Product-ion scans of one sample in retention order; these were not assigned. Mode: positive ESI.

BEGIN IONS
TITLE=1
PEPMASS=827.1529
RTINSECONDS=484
184.0727 15
185.0779 1
511.8574 1
600.6119 3
618.6232 1
619.6312 1
630.6130 1
631.6182 2
640.6005 9
642.5927 1
643.5912 2
644.6301 1
685.6022 1
764.5958 7
765.5883 1
766.5981 2
767.5522 4
767.5948 6
767.6216 2
768.5122 1
792.5436 3
797.6180 5
808.6897 1
822.6368 2
823.6659 7
823.6907 3
823.7169 1
824.6642 1
825.6465 1
827.1564 100
END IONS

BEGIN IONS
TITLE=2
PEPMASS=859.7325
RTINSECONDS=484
184.0732 15
801.6813 100
859.7341 33
END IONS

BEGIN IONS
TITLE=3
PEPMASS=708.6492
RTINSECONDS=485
88.0832 2
88.1133 69
439.1968 2
495.2662 4
551.3187 7
551.3451 4
603.5685 4
607.3920 10
644.5947 4
663.4464 33
667.2187 5
708.6461 100
END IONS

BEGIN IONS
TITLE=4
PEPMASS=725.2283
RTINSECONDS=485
59.0623 9
335.1178 7
335.1327 6
357.1976 2
413.2600 9
452.3307 1
506.3753 1
643.5264 33
665.4698 3
666.4733 1
725.2258 100
END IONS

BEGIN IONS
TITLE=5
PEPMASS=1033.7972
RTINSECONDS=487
413.2653 23
642.5778 2
643.5258 100
1033.8000 54
END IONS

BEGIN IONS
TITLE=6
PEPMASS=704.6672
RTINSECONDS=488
59.0634 7
88.1111 1
184.0708 8
287.2834 2
311.3007 1
317.2065 1
318.2133 1
335.2274 3
336.2204 2
369.3337 1
369.3555 3
370.3648 6
399.3152 1
429.3735 1
547.3339 2
563.5314 1
628.5987 1
644.3962 1
644.5145 1
646.6221 1
669.5233 1
686.5715 1
686.6317 1
687.6140 1
702.4064 1
704.6622 100
END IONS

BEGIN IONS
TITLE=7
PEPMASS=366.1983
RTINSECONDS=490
88.1133 71
181.0615 3
201.0448 11
223.0977 6
227.1989 3
279.0918 100
314.9238 4
324.1832 3
325.1707 3
349.2939 4
366.1972 19
END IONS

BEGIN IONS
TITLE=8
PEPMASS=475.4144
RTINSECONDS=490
107.0491 52
121.0663 6
147.0796 3
149.0587 81
163.1110 24
167.0688 29
205.1203 10
295.1891 3
359.3313 4
363.1732 7
415.2688 4
419.3487 100
475.4107 55
END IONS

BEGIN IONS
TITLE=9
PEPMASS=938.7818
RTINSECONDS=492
149.0241 13
149.0612 3
167.0311 4
261.1476 4
279.1571 10
282.2799 3
391.2834 100
408.3042 3
419.3499 15
475.4155 40
531.4794 8
548.5020 60
559.4944 2
577.5150 2
579.5439 2
778.6037 4
824.6589 3
837.6821 25
837.7352 2
851.6597 5
853.6122 3
853.6534 14
853.7184 3
878.6116 3
878.6360 3
880.6835 3
935.6583 2
END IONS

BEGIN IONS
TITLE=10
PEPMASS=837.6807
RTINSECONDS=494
654.6126 11
778.6042 21
835.0034 1
837.6763 100
END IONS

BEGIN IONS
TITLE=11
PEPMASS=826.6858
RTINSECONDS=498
184.0729 27
575.5012 3
632.6279 3
654.6180 16
778.6057 29
815.6974 100
END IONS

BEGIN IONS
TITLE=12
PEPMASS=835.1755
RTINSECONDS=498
184.0736 1
392.3925 1
519.3571 1
614.6221 2
615.6257 2
632.6355 3
633.6373 2
652.5941 1
795.5842 1
805.1381 1
805.6351 4
832.4984 1
832.6118 1
835.1720 100
END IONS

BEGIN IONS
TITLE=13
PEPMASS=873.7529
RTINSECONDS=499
184.0731 15
786.5958 3
815.6982 100
873.7529 23
END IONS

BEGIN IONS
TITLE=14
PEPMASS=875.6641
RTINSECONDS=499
184.0724 12
185.0763 3
778.6065 5
788.6123 11
816.1309 4
816.6009 2
816.7004 13
817.7025 100
837.6819 16
845.6643 17
875.6681 86
END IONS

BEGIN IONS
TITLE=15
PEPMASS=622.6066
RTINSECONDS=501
252.2663 4
264.2678 44
282.2783 6
369.3513 6
574.5912 3
577.4775 2
586.5917 9
604.6005 100
622.6105 30
END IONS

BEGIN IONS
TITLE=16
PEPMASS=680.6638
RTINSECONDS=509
59.0630 5
369.3498 2
383.3151 2
439.2015 3
495.2628 20
551.3252 21
607.3873 29
662.6391 6
662.6685 3
663.4510 100
680.6560 57
END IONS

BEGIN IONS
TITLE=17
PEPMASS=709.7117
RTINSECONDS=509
59.0649 8
88.1127 34
203.1257 1
264.2650 3
319.2304 2
341.2198 10
370.3562 2
551.3357 2
604.6022 31
608.3782 4
608.3974 1
622.6017 19
632.6375 4
664.4755 6
674.5598 5
691.6827 5
709.7125 100
END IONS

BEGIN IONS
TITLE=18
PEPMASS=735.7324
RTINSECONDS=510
88.1131 20
184.0725 2
185.0747 1
262.2553 1
264.2651 1
282.2750 2
339.2870 1
370.3624 1
382.3630 1
594.5584 1
612.5990 1
618.6174 1
618.6364 1
630.6159 11
636.6298 1
648.6245 7
718.5392 2
718.5680 1
718.6845 1
735.7283 100
END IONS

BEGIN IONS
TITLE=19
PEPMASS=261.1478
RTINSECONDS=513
98.9775 100
99.9796 63
139.9993 62
140.9841 11
141.0043 11
141.0392 19
141.0491 21
158.9958 23
159.0330 37
159.9768 23
160.0021 34
160.0322 51
200.9323 38
201.0158 6
201.0560 25
201.0615 13
201.0869 51
201.1039 19
242.9644 42
END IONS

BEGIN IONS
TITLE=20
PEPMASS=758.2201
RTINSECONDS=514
147.0657 2
184.0726 1
207.0327 2
221.0843 4
266.9979 1
281.0515 18
295.1011 1
326.9673 2
341.0161 8
355.0707 6
415.0354 6
429.0881 11
475.0041 1
503.1077 16
755.8000 1
758.2205 100
END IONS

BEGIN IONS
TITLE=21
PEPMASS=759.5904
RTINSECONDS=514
147.0644 10
148.0648 3
184.0731 100
185.0770 15
207.0316 8
208.0373 3
221.0836 12
222.0869 4
265.0185 3
266.9964 5
281.0501 53
282.0504 28
295.1010 6
296.1026 3
325.9823 4
326.9653 3
327.9638 6
327.9774 4
341.0164 19
342.0170 19
355.0693 14
356.0714 11
415.0402 11
416.0339 19
429.0864 11
430.0848 22
497.3508 4
503.1058 16
504.0964 8
504.1142 22
674.5772 4
742.5281 3
END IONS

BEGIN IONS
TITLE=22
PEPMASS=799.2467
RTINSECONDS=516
59.0631 8
113.1317 1
149.0216 3
150.0275 1
167.0318 1
168.0370 1
184.0725 4
279.1611 1
280.1605 1
391.2832 10
392.2861 10
408.3374 1
409.3223 1
740.4572 1
758.5708 1
781.6368 1
782.5566 1
796.7019 1
799.2451 100
END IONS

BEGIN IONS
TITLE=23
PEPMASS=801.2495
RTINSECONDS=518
59.0627 8
124.9975 2
132.1360 1
184.0721 55
219.1729 19
545.3781 1
545.4065 2
658.6028 9
659.6062 1
690.6342 2
742.4852 5
764.5101 2
771.1271 2
771.1608 2
771.1944 2
780.5568 2
783.6815 3
784.5288 4
786.5938 1
792.0581 3
799.0687 2
799.1140 3
801.2419 100
END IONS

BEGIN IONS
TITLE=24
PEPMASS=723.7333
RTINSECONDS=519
88.1133 30
264.2675 3
301.2168 1
319.2263 1
355.1884 1
369.3496 15
370.3541 17
600.6071 1
618.6163 18
636.6273 8
663.4523 1
670.5607 1
688.5734 2
706.5020 1
706.5861 1
723.7313 100
END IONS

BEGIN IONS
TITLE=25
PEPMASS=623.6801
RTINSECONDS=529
59.0673 4
88.1141 100
144.0847 14
161.1101 2
536.5742 11
588.5103 8
605.6055 36
606.6149 12
606.6368 16
END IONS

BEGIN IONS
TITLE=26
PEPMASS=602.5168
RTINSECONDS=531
88.1128 100
133.0846 3
177.1095 3
212.1171 16
252.2649 28
315.2764 7
343.3119 6
369.3473 2
373.2285 2
415.2603 3
416.2571 13
417.2581 16
525.2144 2
537.2637 2
542.3259 2
555.2531 3
567.5554 32
585.4529 11
585.5761 8
600.5565 2
END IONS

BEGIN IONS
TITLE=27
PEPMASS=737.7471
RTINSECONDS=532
88.1135 45
264.2680 5
614.6218 2
632.6321 31
650.6430 12
735.4005 1
737.7465 100
END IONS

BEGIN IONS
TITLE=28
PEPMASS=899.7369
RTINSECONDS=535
59.0631 1
184.0706 1
575.4926 1
578.5117 1
602.4799 1
602.5089 1
672.6310 2
762.5079 1
762.5190 1
811.6087 2
812.6085 10
839.5091 1
839.5419 1
839.5806 1
839.6794 1
839.7269 1
864.6781 1
864.7039 2
864.7324 2
881.7274 1
882.6893 1
882.7219 1
899.7324 100
END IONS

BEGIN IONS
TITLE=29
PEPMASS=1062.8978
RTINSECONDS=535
413.2666 11
672.6233 100
1062.8976 73
END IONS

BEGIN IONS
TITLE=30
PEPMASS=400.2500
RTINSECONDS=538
74.0969 2
88.1139 100
102.1276 4
271.1608 3
339.9732 4
347.1889 3
400.2461 40
END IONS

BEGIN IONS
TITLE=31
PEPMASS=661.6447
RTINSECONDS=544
346.3353 8
360.3517 6
624.6116 2
626.6086 100
643.6710 4
661.6494 19
END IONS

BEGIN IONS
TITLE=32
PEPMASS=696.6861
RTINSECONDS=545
264.2706 1
282.2784 2
293.2132 1
297.2773 1
300.2909 2
310.3120 1
311.2240 1
318.3007 1
325.3110 1
328.3196 1
369.3500 7
370.3573 1
396.4161 1
579.5245 1
581.5417 8
660.6637 4
661.6111 1
678.6726 37
686.6515 1
696.6795 100
END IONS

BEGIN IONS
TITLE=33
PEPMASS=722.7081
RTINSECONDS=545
59.0622 12
184.0699 1
264.2672 1
369.3521 2
370.3541 1
423.3483 1
425.3602 5
449.3613 4
561.4838 1
575.5024 7
579.5266 1
581.5306 1
581.5483 1
646.6483 2
687.6326 2
687.6971 1
704.6957 2
705.4847 1
705.5798 1
720.3981 1
722.7126 100
END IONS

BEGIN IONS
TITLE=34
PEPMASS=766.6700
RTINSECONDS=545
60.0847 1
88.1133 6
100.1135 8
102.1280 15
103.1316 2
184.0757 3
265.2767 1
370.3518 1
447.3661 1
467.3716 1
486.3455 1
493.3977 1
577.5227 1
579.5397 1
580.5327 2
581.5460 7
610.8698 1
625.5255 2
629.6484 1
646.6403 1
647.6541 4
649.6613 3
665.6341 1
667.6641 1
681.6243 23
689.5029 2
689.5194 1
695.6168 1
704.5807 1
704.6138 2
706.5121 1
707.4482 1
731.5698 1
748.7186 2
749.4999 3
766.6757 100
END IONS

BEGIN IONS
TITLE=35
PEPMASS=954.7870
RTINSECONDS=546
59.0631 1
88.1138 1
463.3403 1
575.5058 1
577.5185 13
601.5158 1
603.5428 1
637.4924 1
653.4709 1
655.4996 1
657.5159 1
663.4987 2
681.5031 1
919.7396 4
937.7341 1
937.7715 1
954.7866 100
END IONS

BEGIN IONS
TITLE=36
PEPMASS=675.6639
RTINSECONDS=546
360.3518 23
640.6263 100
658.6377 2
675.6648 11
END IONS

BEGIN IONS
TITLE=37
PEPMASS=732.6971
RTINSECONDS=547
88.1129 12
133.0845 1
184.0727 4
337.2379 1
369.3531 2
370.3530 3
371.3547 2
383.3326 1
411.3637 3
547.3343 3
696.5793 1
697.5718 1
715.5120 1
715.6025 4
732.6943 100
END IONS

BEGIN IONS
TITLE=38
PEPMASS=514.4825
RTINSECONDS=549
88.1134 79
100.1173 12
133.0905 2
135.1058 9
328.2019 10
328.2112 6
413.2665 43
415.2076 2
497.4519 9
514.4767 100
END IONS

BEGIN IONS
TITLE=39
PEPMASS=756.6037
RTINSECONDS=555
100.1133 1
184.0723 1
337.2416 17
397.2905 2
416.3065 1
636.5262 1
696.5847 38
756.6039 100
END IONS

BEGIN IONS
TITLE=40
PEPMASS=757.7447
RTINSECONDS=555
83.0869 1
100.1125 28
337.2401 5
338.2427 4
397.2900 1
637.5380 1
697.5831 20
757.7421 100
END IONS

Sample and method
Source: Rattus norvegicus
Run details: material: plasma; sex: Female; method: RP LC-QTOF; treatment: 8 weeks exercise training; strain: high responder to training (HRT); time: 106 week of age
Title: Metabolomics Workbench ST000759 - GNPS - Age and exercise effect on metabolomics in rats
